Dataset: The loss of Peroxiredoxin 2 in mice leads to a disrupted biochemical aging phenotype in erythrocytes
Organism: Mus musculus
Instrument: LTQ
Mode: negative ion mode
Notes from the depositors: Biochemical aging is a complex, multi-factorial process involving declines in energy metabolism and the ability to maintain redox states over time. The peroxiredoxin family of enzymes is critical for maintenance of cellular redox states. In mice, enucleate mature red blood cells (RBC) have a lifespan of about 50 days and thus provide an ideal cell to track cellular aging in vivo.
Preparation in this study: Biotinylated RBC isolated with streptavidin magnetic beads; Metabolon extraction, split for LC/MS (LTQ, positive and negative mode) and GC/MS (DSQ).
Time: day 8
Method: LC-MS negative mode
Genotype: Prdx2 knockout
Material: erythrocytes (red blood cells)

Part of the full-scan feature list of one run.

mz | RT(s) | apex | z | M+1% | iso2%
839.4 | 340 | 4.2e3 | - | - | -
289.4 | 340 | 2.3e3 | - | - | -
374.4 | 341 | 7.7e3 | - | - | -
505.1 | 341 | 5.3e3 | - | - | -
390.9 | 341 | 5.2e3 | - | - | -
837.1 | 341 | 4.9e3 | - | - | -
376.5 | 341 | 4.7e3 | - | - | -
878.7 | 341 | 4.6e3 | - | - | -
268.3 | 341 | 4.3e3 | - | - | -
259.1 | 341 | 1.1e4 | - | - | -
312.4 | 341 | 1.1e4 | - | - | -
526.3 | 341 | 1.1e4 | - | - | -
392.6 | 341 | 9.6e3 | - | - | -
496.1 | 341 | 9.3e3 | - | - | -
580.0 | 341 | 6.4e3 | - | - | -
380.3 | 341 | 5.8e3 | - | - | -
543.2 | 341 | 4.0e3 | - | - | -
680.6 | 341 | 4.0e3 | - | - | -
668.5 | 341 | 3.9e3 | - | - | -
272.5 | 341 | 2.8e3 | - | - | -
452.5 | 341 | 9.6e3 | - | - | -
778.4 | 341 | 8.5e3 | - | - | -
622.7 | 341 | 6.9e3 | - | - | -
357.1 | 341 | 5.3e3 | - | - | -
223.2 | 341 | 5.2e3 | - | - | -
387.0 | 341 | 4.4e3 | - | - | -
357.8 | 341 | 4.3e3 | - | - | -
731.8 | 341 | 4.3e3 | - | - | -
688.3 | 341 | 3.9e3 | - | - | -
426.4 | 341 | 3.8e3 | - | - | -
370.1 | 341 | 3.3e3 | - | - | -
887.9 | 342 | 9.6e3 | - | - | -
392.2 | 342 | 6.6e3 | - | - | -
664.6 | 342 | 5.9e3 | - | - | -
263.3 | 342 | 5.1e3 | - | - | -
204.4 | 342 | 4.9e3 | - | - | -
691.0 | 342 | 3.9e3 | - | - | -
510.5 | 342 | 3.4e3 | - | - | -
881.8 | 342 | 3.4e3 | - | - | -
465.4 | 342 | 7.1e3 | - | - | -
883.7 | 342 | 7.0e3 | - | - | -
522.7 | 342 | 4.8e3 | - | - | -
677.4 | 342 | 3.2e3 | - | - | -
598.4 | 342 | 2.8e3 | - | - | -
682.7 | 342 | 2.8e3 | - | - | -
797.3 | 342 | 2.3e3 | - | - | -
308.4 | 342 | 2.1e3 | - | - | -
773.6 | 343 | 9.3e3 | - | - | -
555.6 | 343 | 6.6e3 | - | - | -
368.5 | 343 | 5.3e3 | - | - | -
322.8 | 343 | 4.1e3 | - | - | -
433.4 | 343 | 4.0e3 | - | - | -
307.3 | 343 | 3.8e3 | - | - | -
838.2 | 343 | 3.4e3 | - | - | -
273.2 | 343 | 3.0e3 | - | - | -
486.3 | 343 | 1.9e3 | - | - | -
507.1 | 343 | 5.7e3 | - | - | -
692.5 | 343 | 5.5e3 | - | - | -
904.2 | 343 | 5.1e3 | - | - | -
780.5 | 343 | 5.1e3 | - | - | -
370.5 | 343 | 4.8e3 | - | - | -
395.0 | 343 | 4.4e3 | - | - | -
451.3 | 343 | 2.4e3 | - | - | -
369.3 | 343 | 8.3e3 | - | - | -
352.5 | 343 | 7.7e3 | - | - | -
695.6 | 343 | 7.5e3 | - | - | -
455.2 | 343 | 5.6e3 | - | - | -
676.8 | 343 | 5.4e3 | - | - | -
889.3 | 343 | 5.4e3 | - | - | -
663.5 | 343 | 5.2e3 | - | - | -
765.5 | 343 | 4.3e3 | - | - | -
398.3 | 343 | 3.8e3 | - | - | -
733.5 | 343 | 3.2e3 | - | - | -
180.1 | 344 | 7.3e3 | - | - | -
819.2 | 344 | 7.3e3 | - | - | -
884.8 | 344 | 5.9e3 | - | - | -
427.3 | 344 | 5.1e3 | - | - | -
747.6 | 344 | 4.7e3 | - | - | -
751.6 | 344 | 3.8e3 | - | - | -
673.3 | 344 | 3.0e3 | - | - | -
402.4 | 344 | 9.9e3 | - | - | -
366.9 | 344 | 7.4e3 | - | - | -
578.9 | 344 | 5.8e3 | - | - | -
170.3 | 344 | 5.7e3 | - | - | -
589.8 | 344 | 5.2e3 | - | - | -
849.2 | 344 | 3.9e3 | - | - | -
523.5 | 344 | 3.4e3 | - | - | -
826.4 | 344 | 2.8e3 | - | - | -
709.9 | 344 | 2.2e3 | - | - | -
806.0 | 345 | 1.0e4 | - | - | -
400.4 | 345 | 7.1e3 | - | - | -
428.8 | 345 | 6.4e3 | - | - | -
636.6 | 345 | 5.2e3 | - | - | -
386.5 | 345 | 4.0e3 | - | - | -
567.6 | 345 | 3.4e3 | - | - | -
618.2 | 345 | 9.4e3 | - | - | -
420.6 | 345 | 8.9e3 | - | - | -
886.2 | 345 | 8.7e3 | - | - | -
806.3 | 345 | 7.1e3 | - | - | -
303.3 | 345 | 6.8e3 | - | - | -
